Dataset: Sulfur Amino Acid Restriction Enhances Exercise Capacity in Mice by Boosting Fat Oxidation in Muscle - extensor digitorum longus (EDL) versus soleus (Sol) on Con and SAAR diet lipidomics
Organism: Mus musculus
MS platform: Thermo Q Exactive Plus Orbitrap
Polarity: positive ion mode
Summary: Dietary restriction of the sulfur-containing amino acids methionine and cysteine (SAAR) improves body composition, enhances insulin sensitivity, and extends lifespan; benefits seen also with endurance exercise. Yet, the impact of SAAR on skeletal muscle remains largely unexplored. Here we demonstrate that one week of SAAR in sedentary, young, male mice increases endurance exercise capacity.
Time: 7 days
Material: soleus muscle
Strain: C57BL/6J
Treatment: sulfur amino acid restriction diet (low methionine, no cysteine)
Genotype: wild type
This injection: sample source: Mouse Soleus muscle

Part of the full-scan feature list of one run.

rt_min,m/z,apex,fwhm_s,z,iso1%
16.53,850.673,3.5e6,11,1,51
16.58,725.396,5.3e7,10,1,36
16.58,638.571,4.8e7,13,1,45
16.58,686.571,1.7e7,8,1,46
16.60,593.597,7.0e6,10,1,42
16.60,603.534,3.6e6,11,1,43
16.65,662.571,4.3e7,10,1,47
16.65,652.551,2.1e7,11,1,44
16.69,812.697,1.7e7,11,1,54
16.69,834.678,4.6e6,10,1,56
16.69,508.545,4.5e6,10,1,35
16.72,844.678,6.7e6,11,1,52
16.74,967.879,1.2e7,13,1,66
16.79,829.715,8.6e6,11,1,45
16.79,906.259,3.8e6,8,1,86
16.81,678.567,1.9e7,13,1,46
16.83,685.209,5.3e6,11,1,39
16.83,828.649,3.5e6,13,1,58
16.86,479.280,3.9e6,17,1,33
16.88,664.587,7.2e6,15,1,51
16.88,772.728,6.2e6,183,-,-
16.93,622.613,1.7e7,10,1,47
16.93,604.602,6.5e6,10,1,44
16.93,920.754,3.7e6,21,1,60
16.93,870.694,3.5e6,13,1,53
16.95,614.571,1.1e7,10,1,43
16.97,850.712,3.8e6,14,1,55
17.00,648.629,3.1e7,10,1,47
17.00,628.551,1.3e7,11,1,41
17.00,806.568,1.1e7,6,1,48
17.00,630.617,1.0e7,10,1,44
17.00,835.603,6.4e6,6,1,26
17.00,579.534,4.6e6,10,1,36
17.04,704.581,1.3e7,10,1,48
17.07,640.587,1.1e7,10,1,43
17.11,654.566,6.6e7,10,1,44
17.11,876.728,9.6e6,15,1,61
17.11,724.644,4.0e6,10,1,48
17.23,753.427,4.8e7,11,1,38
17.23,618.617,5.0e6,10,1,42
